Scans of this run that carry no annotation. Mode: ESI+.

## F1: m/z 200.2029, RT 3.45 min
m/z,int
200.202,999
130.122,73
126.127,52
141.093,50
187.938,50
109.098,47
130.109,43
197.014,40
136.981,36

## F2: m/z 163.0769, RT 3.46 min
m/z,int
105.035,999
106.038,751
106.020,386
107.081,386

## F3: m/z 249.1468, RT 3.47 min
m/z,int
249.146,999
230.144,107
129.053,87
214.161,49
237.199,41
230.117,40
99.047,40
97.097,38
209.063,35
215.032,32
157.052,31
167.077,29
183.100,29
185.122,29
191.027,29
189.113,28
213.130,27
209.167,23
187.108,22
207.032,22
185.062,21
229.145,21
245.081,20
158.058,20
230.808,14
212.109,12

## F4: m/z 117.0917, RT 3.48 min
m/z,int
117.093,999
89.059,250
101.041,123

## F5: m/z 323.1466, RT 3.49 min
m/z,int
323.146,999
281.051,339
181.083,319
299.062,264
180.115,183
321.150,176
321.215,168
143.107,163
321.107,161
305.198,158
237.115,151
289.213,151
304.205,148
173.044,143
111.086,141
169.088,138
321.174,138
236.998,135
225.021,133
91.056,130
307.184,125
195.127,115
235.138,115
287.164,115
226.108,110
229.084,110
293.167,110
304.152,110

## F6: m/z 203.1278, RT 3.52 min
m/z,int
195.082,999
107.088,670
97.098,574
148.092,563
139.107,553
169.061,531
187.128,383
147.086,308

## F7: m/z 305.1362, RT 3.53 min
m/z,int
172.126,999
234.980,984
172.079,939
222.836,909
95.078,895
147.078,880
247.143,880
284.067,865
190.081,790
145.092,775
184.077,775
143.096,760
287.170,760
215.051,715
209.194,671
249.102,671
269.161,641
214.160,626
289.140,582
225.036,552
227.170,552
284.237,552
229.079,522
225.151,492
264.160,492
229.039,462
267.162,462
286.186,462

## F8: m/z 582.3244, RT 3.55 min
m/z,int
582.316,999
267.158,955
177.106,604
337.102,543
268.164,486
365.152,412
425.191,385
579.315,324
166.086,317
241.116,300
479.246,294
133.089,280
224.994,280
338.122,267
340.226,263
183.103,253
207.126,253
539.273,243
111.053,236
434.242,236
235.168,230
269.141,230
89.065,223
185.130,213
243.151,213
245.052,213
227.091,209
249.108,206

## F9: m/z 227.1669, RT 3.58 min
m/z,int
149.061,999
211.093,571
211.134,247
191.115,237
163.040,233
209.118,223
172.124,212
127.080,205
106.972,185
169.114,167
181.025,157
183.051,143
105.051,139
149.025,139
150.044,136
123.118,122
198.198,104
208.148,90
210.124,56
209.151,45

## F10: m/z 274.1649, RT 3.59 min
m/z,int
274.165,999
195.085,154
257.238,149
141.096,147
239.168,147
105.037,142
205.034,142
167.112,135
213.127,128
147.047,123
256.223,121
272.180,121
153.011,116
267.044,105
216.172,102
235.059,102
255.141,102
229.057,91
228.043,86
240.138,86
163.080,84
171.068,84
199.030,77
255.198,65
271.199,51
128.973,42
176.946,42

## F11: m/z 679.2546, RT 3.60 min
m/z,int
365.137,999
337.109,523
366.143,156
338.113,98
365.066,73
367.150,37
337.195,32
123.084,29
169.092,28
367.222,26
339.089,25
271.162,24
95.075,23
367.195,22
315.199,22
91.051,21
255.162,19
195.109,18
299.166,17
157.097,17
105.066,16
338.065,16
339.126,16
245.151,15
244.163,15
646.404,15
161.099,15
363.181,15

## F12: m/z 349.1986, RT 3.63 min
m/z,int
347.185,999
257.155,818
147.026,694
179.099,647
133.088,580
333.302,580
331.190,561
263.096,552
182.096,542
266.157,542
249.143,523
283.163,523
286.223,514
347.261,514
333.205,504
347.032,485
113.102,476
169.120,476
181.088,476
197.017,466
302.230,457
160.995,447
293.132,447
86.101,437
159.086,437
298.079,437
245.123,409
303.231,409

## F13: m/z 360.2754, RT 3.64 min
m/z,int
360.274,999
163.077,897
174.151,341
175.159,109
164.074,108
156.139,104
246.176,93
323.172,87
105.030,68
312.225,66
358.256,59
143.108,57
174.119,55
325.148,55
167.161,52
259.177,52
195.101,48
198.095,48
227.152,48
113.098,47
173.002,47
245.187,47
256.156,47
266.176,47
343.268,45
233.121,45
285.136,45
158.118,44

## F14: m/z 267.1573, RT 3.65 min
m/z,int
267.153,999
207.137,131
161.137,129
207.088,129
153.090,125
243.052,122
163.084,112
217.077,110
221.102,110
249.144,95
183.071,93
104.053,91
205.165,91
247.248,91
225.027,87
249.217,84
250.196,82
249.111,80
96.994,78
209.114,78
163.055,76
171.113,76
251.102,76
194.143,74
263.080,70
139.073,66
181.093,61

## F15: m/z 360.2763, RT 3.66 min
m/z,int
163.078,999
246.169,381
173.123,136
164.078,109
174.148,106
179.098,87
175.152,83
95.089,78
163.036,70
108.036,65
262.117,65
149.094,64
223.144,64
157.142,63
95.049,62
105.036,62
157.103,62
166.166,61
181.872,61
358.248,61
125.092,60
185.085,58
218.118,58
146.119,57
173.066,57
293.218,56
243.100,55
285.125,55

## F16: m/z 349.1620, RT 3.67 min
m/z,int
349.167,999
149.063,265
133.062,250
241.071,175
181.125,170
256.166,164
199.025,161
206.057,161
347.194,161
178.090,155
193.107,152
313.150,152
159.124,149
240.941,146
240.163,143
307.182,143
105.015,134
195.104,131
294.232,125
95.056,122
205.020,119
305.187,119
218.106,113
251.108,113
197.156,107
205.117,107
303.130,107
331.191,107

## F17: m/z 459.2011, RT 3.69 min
m/z,int
249.110,999
233.073,794
133.090,231
249.076,146
177.113,128
261.107,113
250.092,108
234.088,100
131.054,90
180.996,88
405.152,85
221.144,83
105.028,82
245.117,82
181.124,80
118.074,79
247.128,78
251.150,74
374.242,68
267.066,66
220.129,63
415.174,63
229.113,62
296.147,62
250.152,61
311.196,60
421.255,60
220.108,59

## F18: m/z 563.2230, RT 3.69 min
m/z,int
337.105,999
338.105,166
249.109,150
365.132,81
250.113,70
337.004,66
337.038,50
337.192,49
176.114,47
233.081,46
335.188,44
177.111,42
353.242,42
501.279,40
231.148,39
236.116,38
116.072,36
351.193,36
173.065,35
526.284,35
528.177,34
395.192,34
291.098,33
403.194,33
315.120,32
459.272,32
189.093,31
321.116,31

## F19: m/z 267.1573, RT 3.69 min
m/z,int
249.153,999
233.054,456
169.093,416
195.153,381
215.024,358
167.093,352
149.088,341
180.071,335
203.075,323
194.126,318
181.091,306
189.141,277
235.087,214
251.155,202
100.047,167
228.019,92
225.053,81
215.133,69

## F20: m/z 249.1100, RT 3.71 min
m/z,int
249.113,999
213.155,113
219.109,99
215.029,94
209.107,86
231.127,83
231.030,72
105.035,71
191.039,71
197.007,67
241.050,67
169.002,62
189.132,53
219.058,44
241.090,37
247.089,30
217.023,28

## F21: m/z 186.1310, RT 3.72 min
m/z,int
186.133,999
169.122,619
158.158,450
163.118,444
167.068,356
141.130,339
103.041,327
99.050,310
153.046,298
164.125,298
127.095,269
133.105,251
169.062,239
167.199,234
167.110,193
110.066,181
145.080,140
167.158,129

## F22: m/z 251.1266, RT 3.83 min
m/z,int
251.123,999
205.111,53
127.115,38
149.094,31
153.080,30
175.133,30
249.154,29
229.038,29
107.083,27
191.112,26
235.125,25
124.115,24
242.039,22
187.040,14
224.779,9
207.152,8

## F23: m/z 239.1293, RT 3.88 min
m/z,int
163.075,999
105.036,320
161.055,320
167.036,282
237.154,263
167.073,253
202.127,253
166.124,248
196.080,244
164.089,196
119.065,182
221.156,148
95.088,110
107.139,110
221.115,72
223.218,57

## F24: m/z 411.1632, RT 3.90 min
m/z,int
411.163,999
409.269,155
351.123,142
409.190,125
409.151,122
409.237,114
115.081,64
393.200,57
315.166,55
395.200,54
149.107,52
205.160,50
267.056,49
392.172,47
291.132,46
395.236,45
232.088,42
382.244,42
345.230,40
251.160,38
340.147,38
307.173,37
392.221,37
211.096,36
267.114,35
292.118,35
299.157,35
209.119,35

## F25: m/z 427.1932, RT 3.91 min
m/z,int
425.205,999
427.199,842
253.174,351
425.303,338
425.165,320
425.255,276
223.121,263
129.108,238
308.187,229
143.108,222
237.102,222
425.330,219
349.206,216
409.176,216
195.068,213
84.042,204
256.145,191
161.105,188
116.068,185
200.151,179
334.109,179
92.048,175
193.134,175
382.267,175
368.236,172
356.256,169
138.097,163
215.108,163

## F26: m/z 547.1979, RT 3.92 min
m/z,int
337.105,999
338.108,200
233.077,180
335.192,27
234.087,24
336.146,22
261.102,20
333.199,19
335.131,19
217.090,18
339.112,18
189.102,18
336.930,18
327.126,17
505.289,17
317.235,15
233.119,15
311.117,15
307.165,15
336.985,14
313.185,14
339.043,13
178.119,13
347.159,13
251.125,13
332.211,13
507.285,13
133.085,13

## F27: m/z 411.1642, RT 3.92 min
m/z,int
411.164,999
351.141,284
239.126,199
253.104,165
409.258,154
231.101,138
207.134,127
111.046,124
155.085,122
209.123,122
311.215,121
409.198,110
118.079,108
266.113,106
93.074,103
143.076,102
150.107,97
133.106,94
184.133,94
185.109,92
291.128,91
391.105,87
374.248,86
223.095,84
233.075,84
240.120,84
228.184,83
163.073,81

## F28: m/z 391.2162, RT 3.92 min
m/z,int
373.223,999
391.213,462
217.148,292
355.202,232
374.231,203
245.134,167
389.197,156
231.124,142
389.309,141
189.115,99
227.128,96
355.169,94
233.082,85
125.101,84
172.106,83
111.073,78
251.117,75
123.052,73
337.177,73
389.261,71
112.074,70
292.152,70
372.177,70
263.153,69
203.129,65
223.136,65
252.990,65
375.219,65

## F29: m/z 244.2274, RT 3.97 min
m/z,int
244.230,999
183.197,181
182.182,80
226.178,70
181.185,57
228.114,50
167.145,46
114.094,45
211.162,44
143.112,43
121.087,39
186.181,38
191.179,38
97.106,37
225.105,37
155.104,36
109.094,36
227.210,36
209.193,33
226.133,33
210.199,31
242.197,30
242.174,30
228.132,26
226.160,25
225.151,22
203.062,21
199.044,20

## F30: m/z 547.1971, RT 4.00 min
m/z,int
337.106,999
338.110,235
233.077,175
261.106,72
545.312,67
235.093,50
307.145,48
308.152,37
309.184,37
409.169,37
92.057,36
215.018,36
339.115,36
262.110,36
127.083,35
226.103,34
513.287,33
263.076,32
545.410,32
351.206,31
312.259,31
133.092,30
509.294,30
287.092,29
338.007,29
397.122,29
432.191,29
393.199,28

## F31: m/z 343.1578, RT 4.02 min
m/z,int
163.076,999
164.077,307
105.033,160
341.222,85
325.172,81
198.135,73
216.161,72
279.181,69
123.118,67
280.195,62
99.068,58
159.125,57
99.076,57
153.072,57
212.094,54
161.121,50
243.145,50
233.241,49
111.085,47
158.145,47
175.086,46
109.057,44
228.156,44
131.118,43
196.174,43
198.103,43
227.144,43
287.116,43

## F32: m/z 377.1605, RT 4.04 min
m/z,int
258.101,999
313.100,322
105.034,218
160.990,194
295.086,192
197.019,146
215.019,139
249.096,135
313.062,110
163.077,97
259.096,87
229.041,85
277.055,77
251.022,75
191.045,74
209.130,67
209.072,65
259.129,63
173.051,63
367.159,63
269.035,62
185.132,59
179.079,58
149.024,55
189.041,55
358.234,55
178.982,51
191.068,51

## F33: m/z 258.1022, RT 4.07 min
m/z,int
163.075,999
164.077,715
105.035,666
215.024,623
181.161,578
240.136,418
163.151,412
239.164,366
181.115,360
121.107,345
241.171,315
189.114,309
95.089,297
239.125,291
187.150,266
129.054,263
106.037,257
165.092,230
199.155,227
97.095,215
223.162,212
258.099,209
206.083,194
241.132,182
99.076,179
125.062,179
139.068,179
212.158,179

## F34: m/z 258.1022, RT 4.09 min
m/z,int
163.077,999
215.017,947
105.034,931
164.078,771
240.201,530
160.986,480
178.999,424
240.125,318
240.168,275
181.162,271
258.102,266
197.013,264
117.092,257
239.124,167
152.105,151
191.061,145
165.075,126
195.142,122
241.192,115
238.218,113
97.099,111
173.046,111
196.983,111
197.088,111
185.124,108
170.094,106
107.089,102
216.022,102

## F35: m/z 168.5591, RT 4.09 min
m/z,int
105.031,999
133.060,197
159.000,188
141.127,176
106.019,167
93.035,137
149.007,128
109.104,110
143.997,98
134.068,75

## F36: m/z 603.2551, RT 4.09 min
m/z,int
365.136,999
261.110,407
366.143,199
365.180,92
365.053,67
601.275,36
262.120,35
367.177,33
367.203,32
363.187,31
366.085,30
243.104,24
319.160,19
601.190,19
385.186,18
259.190,16
244.169,16
300.096,16
331.162,15
254.174,15
237.172,15
306.145,15
315.088,15
534.341,15
209.118,15
133.091,14
368.215,14
185.085,14

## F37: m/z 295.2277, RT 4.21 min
m/z,int
277.213,999
99.081,444
107.084,386
215.029,319
189.112,315
161.134,286
190.097,286
241.173,286
153.137,278
139.081,274
195.136,270
271.118,270
279.201,270
137.095,265
259.204,265
151.106,249
275.200,240
196.995,236
269.057,236
125.096,232
200.141,232
285.228,232
191.133,224
110.105,220
250.228,220
115.070,216
156.111,216
180.110,207

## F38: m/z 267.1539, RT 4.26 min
m/z,int
267.158,999
265.251,105
251.208,101
207.100,75
250.136,72
127.040,68
189.152,61
153.126,60
261.068,59
123.081,56
163.090,53
195.139,41
249.124,38
107.053,37
265.206,36
157.059,35
249.072,29
209.156,28
251.108,27
249.250,25
233.189,15
254.069,15

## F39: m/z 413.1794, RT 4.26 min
m/z,int
149.059,999
272.226,753
125.098,735
97.103,590
351.146,559
189.109,471
193.079,471
235.125,458
307.131,400
411.153,370
259.099,352
246.130,330
215.153,326
413.185,326
205.152,312
331.233,312
171.055,308
398.298,299
194.090,295
238.179,295
97.053,290
203.097,290
171.104,286
196.173,286
227.050,282
233.153,282
175.034,277
197.067,277

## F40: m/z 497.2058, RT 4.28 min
m/z,int
259.094,999
261.109,739
497.203,206
260.096,158
262.114,119
259.021,27
257.120,26
175.116,24
261.028,17
495.225,17
169.079,16
495.255,16
263.113,15
173.098,15
477.202,15
157.103,15
437.184,15
279.209,14
399.221,14
337.110,13
495.320,13
445.294,13
183.108,13
481.222,13
228.106,12
439.189,12
215.046,12
184.140,11

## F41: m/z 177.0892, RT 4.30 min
m/z,int
177.084,999
176.116,220
177.028,154
177.054,87
176.983,62

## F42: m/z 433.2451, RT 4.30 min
m/z,int
245.136,999
189.113,803
261.113,722
415.221,569
227.131,564
416.238,415
228.134,332
235.140,289
284.227,289
295.160,272
431.215,272
397.222,247
233.088,237
125.096,219
246.147,191
431.262,191
233.065,179
286.168,179
415.181,179
193.127,176
211.136,176
95.054,174
117.052,171
430.209,171
110.106,169
181.125,169
398.129,169
204.118,164

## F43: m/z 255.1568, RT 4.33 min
m/z,int
255.155,999
163.077,723
239.135,350
236.101,210
115.079,131
129.054,131
117.092,122
221.163,117
219.209,113
149.057,110
139.047,106
106.031,104
123.044,103
173.034,101
251.079,99
117.060,95
143.106,92
180.071,92
218.088,92
121.031,90
100.998,88
105.026,85
227.039,78
245.061,78
119.089,74
115.058,69
253.227,65
223.098,64

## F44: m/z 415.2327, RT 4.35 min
m/z,int
130.124,999
230.214,958
189.113,614
302.225,547
227.129,525
125.099,461
261.101,395
284.226,309
171.110,293
398.217,293
153.154,274
242.204,267
165.081,258
228.127,255
181.051,236
230.170,236
296.183,236
183.092,232
175.122,229
197.014,229
273.185,226
139.077,223
398.291,210
396.305,207
302.256,197
327.167,197
142.079,194
245.133,194

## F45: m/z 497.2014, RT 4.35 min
m/z,int
261.111,999
497.201,651
262.111,250
259.088,150
233.084,93
337.108,88
235.134,80
377.168,76
175.118,71
438.190,67
437.160,62
263.190,46
319.235,46
363.135,41
195.111,40
237.189,40
495.240,39
183.086,38
224.101,38
123.117,38
271.117,38
172.089,37
318.139,37
261.975,36
231.121,35
450.325,34
245.134,33
495.205,33

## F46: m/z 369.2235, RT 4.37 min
m/z,int
369.226,999
281.138,303
367.206,186
209.116,84
195.100,74
335.225,48
282.138,46
351.230,46
251.124,33
207.104,24
353.273,23
323.129,22
293.130,22
263.133,20
196.105,20
334.171,19
265.142,19
282.072,17
223.097,17
283.143,17
279.233,16
276.198,16
238.150,15
239.111,15
296.057,15
321.129,15
249.199,15
333.219,15

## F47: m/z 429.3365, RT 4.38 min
m/z,int
427.281,999
233.084,804
130.048,723
329.221,715
217.085,666
116.072,633
97.101,585
261.105,585
123.086,577
151.119,560
155.113,560
427.220,560
242.137,552
259.135,528
258.201,496
261.062,496
112.114,487
386.205,487
282.197,471
148.061,447
331.168,447
196.136,431
235.094,422
389.182,422
399.161,422
188.127,414
281.149,414
404.193,414

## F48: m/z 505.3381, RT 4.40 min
m/z,int
505.332,999
267.146,111
262.102,68
265.140,63
337.101,63
503.274,62
317.136,51
221.153,50
261.108,49
247.126,49
162.985,46
267.120,46
375.062,45
489.335,44
490.294,44
330.133,43
407.235,43
197.128,43
181.126,42
275.190,42
319.132,41
235.098,41
293.159,41
269.177,40
275.126,40
251.148,39
203.062,38
131.070,37

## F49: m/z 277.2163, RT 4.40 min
m/z,int
277.213,999
259.197,501
149.094,249
153.125,245
218.200,228
235.134,223
233.141,219
163.063,215
173.129,207
199.159,185
201.163,181
222.165,181
111.074,177
167.043,177
192.085,177
237.187,177
190.174,173
221.153,169
216.099,164
258.132,156
256.065,152
205.163,148
219.054,143
261.102,97
252.731,93
272.289,93
263.738,55
205.219,46

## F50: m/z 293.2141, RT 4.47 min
m/z,int
275.201,999
95.051,675
277.201,654
111.078,591
146.115,542
132.041,521
224.135,521
257.188,500
126.972,450
236.119,415
173.137,408
274.206,408
119.085,394
183.102,394
266.074,394
276.177,394
165.087,373
289.074,366
291.198,366
162.134,359
251.158,359
277.236,352
189.073,345
179.150,338
109.101,331
130.940,324
135.114,324
177.134,324

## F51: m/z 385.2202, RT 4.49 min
m/z,int
195.102,999
385.224,915
383.212,243
383.307,227
99.041,183
383.264,167
193.121,148
196.090,143
228.192,134
267.107,134
251.130,132
213.108,130
295.203,129
214.219,125
226.144,116
259.201,116
326.348,116
351.224,116
233.075,115
253.190,115
343.118,115
178.033,107
211.065,107
365.255,106
126.099,104
177.094,104
179.062,104
273.233,102

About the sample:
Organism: Homo sapiens
Instrument: maXis
Material: skin swab
Method: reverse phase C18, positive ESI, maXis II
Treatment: decomposition of donor body outdoors
Clinical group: deceased
Extract: 80% methanol
Title: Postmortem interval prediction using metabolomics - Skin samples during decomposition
